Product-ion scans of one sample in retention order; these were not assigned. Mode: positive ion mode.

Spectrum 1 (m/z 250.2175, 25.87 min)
# Mass	Relative
250.217	100
226.955	22
208.944	6
203.939	10
174.828	3
120.843	2
89.951	2
68.928	2

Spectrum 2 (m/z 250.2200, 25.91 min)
# Mass	Relative
250.217	100
226.955	17
219.017	3
208.944	6
203.939	13
188.211	3
148.061	3
73.062	2
50.978	2

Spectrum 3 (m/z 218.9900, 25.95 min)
# Mass	Relative
213.980	7
195.968	7
190.964	46
172.952	100
154.942	25

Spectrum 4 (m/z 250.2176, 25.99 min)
# Mass	Relative
250.217	100
239.009	3
226.955	21
208.942	3
203.939	13
110.061	3

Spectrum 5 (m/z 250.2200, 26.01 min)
# Mass	Relative
250.217	100
242.081	4
226.954	25
226.922	3
208.944	6
208.925	3
203.938	15
155.976	3
68.064	2

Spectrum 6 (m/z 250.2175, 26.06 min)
# Mass	Relative
250.217	100
226.953	22
208.944	5
203.939	12

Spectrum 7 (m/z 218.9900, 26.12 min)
# Mass	Relative
197.910	5
195.801	5
190.964	52
172.953	100
154.942	28
137.910	6
136.932	5
56.989	5

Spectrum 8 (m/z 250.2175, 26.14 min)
# Mass	Relative
250.216	100
242.909	3
226.955	28
208.944	11
203.939	14
89.924	3
74.878	3

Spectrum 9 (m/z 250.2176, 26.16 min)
# Mass	Relative
250.217	100
226.955	20
208.945	4
203.939	10
179.945	3
98.040	2
87.060	2

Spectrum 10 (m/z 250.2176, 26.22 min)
# Mass	Relative
250.216	100
226.954	25
226.922	4
208.943	6
208.822	4
203.939	18
185.928	5
132.974	3
123.017	4
68.019	3
62.070	3

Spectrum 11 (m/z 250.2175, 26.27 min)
# Mass	Relative
250.216	100
244.911	5
226.955	58
224.788	7
216.249	6
208.945	24
203.939	29
163.969	5
133.140	6
54.065	6

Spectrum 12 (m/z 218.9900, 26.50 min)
# Mass	Relative
190.964	51
172.953	100
159.021	22
154.942	23
136.932	5

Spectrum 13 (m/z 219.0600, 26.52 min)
# Mass	Relative
219.057	100
190.964	31
187.052	6
172.953	60
171.935	4
159.022	16
154.943	14
136.932	5
94.044	3

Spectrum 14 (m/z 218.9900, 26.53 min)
# Mass	Relative
195.985	5
190.964	63
172.953	100
159.021	29
154.942	13
76.057	5

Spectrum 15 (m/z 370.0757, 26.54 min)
# Mass	Relative
370.074	10
186.092	100
185.084	10
184.077	11
176.933	5
170.060	23
88.035	6

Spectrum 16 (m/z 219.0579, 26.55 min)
# Mass	Relative
219.057	100
190.965	30
187.051	4
172.953	47
159.021	17
154.942	5

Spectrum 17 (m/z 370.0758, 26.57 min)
# Mass	Relative
370.075	23
308.725	5
186.092	100
185.084	23
184.076	27
170.061	41
74.949	5
58.922	4

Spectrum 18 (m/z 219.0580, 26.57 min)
# Mass	Relative
219.057	100
190.964	26
187.051	4
172.953	42
159.021	19
154.942	9
136.931	3

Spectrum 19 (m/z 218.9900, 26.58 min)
# Mass	Relative
190.964	56
187.050	6
172.952	100
159.021	41
154.942	23
125.149	5

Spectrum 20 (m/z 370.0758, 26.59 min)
# Mass	Relative
370.074	27
299.841	7
246.927	5
236.109	6
186.092	100
185.084	22
184.076	26
170.060	41
73.898	5
63.926	4

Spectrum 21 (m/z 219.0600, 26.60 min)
# Mass	Relative
219.057	100
190.964	19
187.050	5
172.952	41
159.021	21
154.942	9
142.891	2
63.005	2

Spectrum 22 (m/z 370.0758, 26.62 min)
# Mass	Relative
370.076	25
328.914	7
186.091	100
185.084	20
184.077	35
175.888	6
170.060	42
121.037	6
54.035	5

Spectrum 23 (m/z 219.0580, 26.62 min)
# Mass	Relative
219.057	100
190.964	19
187.051	3
172.953	36
159.021	25
154.942	10
154.898	2

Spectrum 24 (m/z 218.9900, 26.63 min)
# Mass	Relative
190.964	78
187.051	11
172.953	100
159.021	72
154.943	32
75.003	6

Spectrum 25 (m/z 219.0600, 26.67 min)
# Mass	Relative
219.057	100
190.964	24
187.050	3
172.953	40
159.021	23
154.942	8
85.118	2

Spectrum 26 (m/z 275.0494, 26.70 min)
# Mass	Relative
257.038	51
228.963	3
215.027	100
211.051	4
210.952	5
188.017	27

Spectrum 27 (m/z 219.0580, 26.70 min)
# Mass	Relative
219.057	100
195.970	2
190.964	25
187.052	4
172.953	47
159.021	20
156.910	2
154.942	12
136.932	2

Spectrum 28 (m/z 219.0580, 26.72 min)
# Mass	Relative
219.057	100
190.964	33
172.952	54
171.932	3
159.021	23
154.942	14
145.845	3
59.983	2

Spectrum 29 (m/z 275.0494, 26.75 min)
# Mass	Relative
257.038	51
215.028	100
188.016	28

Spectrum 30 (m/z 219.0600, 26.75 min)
# Mass	Relative
219.057	100
190.964	32
172.953	54
159.021	24
154.942	16
60.968	3

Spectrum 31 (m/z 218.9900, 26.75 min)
# Mass	Relative
190.964	45
172.953	100
159.021	34
154.942	24
136.932	7
67.078	6

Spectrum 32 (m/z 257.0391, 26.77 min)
# Mass	Relative
257.038	11
240.899	5
215.027	100
188.017	57
157.833	5
107.035	5

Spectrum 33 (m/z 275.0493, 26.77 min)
# Mass	Relative
257.038	50
215.027	100
210.951	4
188.017	26

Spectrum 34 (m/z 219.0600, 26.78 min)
# Mass	Relative
219.057	100
216.953	4
190.964	41
172.952	59
159.021	21
154.942	17
107.999	3
71.974	4

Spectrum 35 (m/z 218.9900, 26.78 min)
# Mass	Relative
190.964	62
172.953	100
159.020	35
154.942	39
143.146	7
88.078	7

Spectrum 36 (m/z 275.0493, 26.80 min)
# Mass	Relative
257.038	57
215.028	100
210.952	5
188.017	32
184.064	3

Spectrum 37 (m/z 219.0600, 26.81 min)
# Mass	Relative
219.057	100
190.965	37
172.953	100
159.021	12
154.943	12
75.054	5

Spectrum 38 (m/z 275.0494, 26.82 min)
# Mass	Relative
257.038	51
215.027	100
188.017	23
184.063	5

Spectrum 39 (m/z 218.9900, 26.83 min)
# Mass	Relative
190.963	50
172.953	100
159.021	6
154.942	28
90.917	4

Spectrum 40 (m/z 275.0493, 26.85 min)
# Mass	Relative
257.038	48
215.027	100
210.952	3
190.814	3
188.016	20
184.064	3

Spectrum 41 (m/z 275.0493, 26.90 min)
# Mass	Relative
265.981	6
257.038	52
228.961	6
225.864	6
215.027	100
188.017	25
171.058	7

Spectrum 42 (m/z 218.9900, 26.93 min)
# Mass	Relative
195.970	11
190.965	44
172.953	100
154.942	28
139.933	6
130.826	7

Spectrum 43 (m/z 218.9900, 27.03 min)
# Mass	Relative
190.964	58
172.952	100
169.173	6
154.942	25
126.162	5
104.114	6

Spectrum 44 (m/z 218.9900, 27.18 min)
# Mass	Relative
190.963	55
177.946	6
172.953	100
171.903	6
154.942	30
147.828	7
136.932	7

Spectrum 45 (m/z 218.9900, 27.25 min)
# Mass	Relative
195.969	8
190.964	55
172.953	100
154.942	24
136.931	6
101.060	6
81.018	4
72.890	5

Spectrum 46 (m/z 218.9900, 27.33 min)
# Mass	Relative
194.947	6
190.964	55
172.953	100
154.942	29

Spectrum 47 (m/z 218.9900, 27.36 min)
# Mass	Relative
190.964	46
172.953	100
154.942	27
140.972	6
126.976	6
104.071	5

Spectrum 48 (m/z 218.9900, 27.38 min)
# Mass	Relative
190.964	55
172.953	100
154.942	20
136.829	4

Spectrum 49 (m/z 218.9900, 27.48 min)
# Mass	Relative
190.964	56
172.953	100
154.942	27
56.009	4

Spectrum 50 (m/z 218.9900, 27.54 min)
# Mass	Relative
190.964	63
172.953	100
154.942	32
150.881	7
59.898	5
55.081	6

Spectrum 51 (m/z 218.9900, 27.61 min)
# Mass	Relative
193.115	5
190.964	55
172.953	100
154.942	28
65.959	5
55.002	5

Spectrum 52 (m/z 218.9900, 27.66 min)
# Mass	Relative
190.963	66
172.953	100
154.942	27
136.932	5
111.149	6
53.988	4

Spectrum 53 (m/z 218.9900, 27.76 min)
# Mass	Relative
206.787	6
190.963	47
172.952	100
154.943	27

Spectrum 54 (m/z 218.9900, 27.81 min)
# Mass	Relative
195.967	5
190.964	55
172.953	100
158.131	5
154.942	10
51.909	4

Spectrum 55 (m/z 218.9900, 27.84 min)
# Mass	Relative
202.050	7
190.963	48
172.953	100
154.942	21
146.061	6
87.062	5
57.906	4

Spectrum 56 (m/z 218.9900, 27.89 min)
# Mass	Relative
190.964	40
172.953	100
159.964	6
154.942	11
138.064	5
79.942	4
56.910	4
50.933	4

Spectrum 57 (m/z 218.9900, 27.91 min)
# Mass	Relative
202.050	6
190.964	45
172.953	100
154.942	17
141.001	5

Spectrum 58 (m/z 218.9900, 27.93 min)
# Mass	Relative
202.049	5
190.964	50
172.952	100
154.942	20
153.102	4
66.880	5
65.079	4
61.914	5

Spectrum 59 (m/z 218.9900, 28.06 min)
# Mass	Relative
190.964	61
182.123	6
172.953	100
154.942	10
136.931	7
132.891	6

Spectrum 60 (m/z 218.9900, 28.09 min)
# Mass	Relative
190.964	52
172.952	100
163.020	6
154.942	28
143.951	5
108.896	5

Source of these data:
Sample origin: Streptomyces coelicolor
MS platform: Diones UltiMate 3000
Preparation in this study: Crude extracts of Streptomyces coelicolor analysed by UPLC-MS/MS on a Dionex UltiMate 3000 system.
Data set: Streptomyces data August 2019
Keywords: Streptomyces
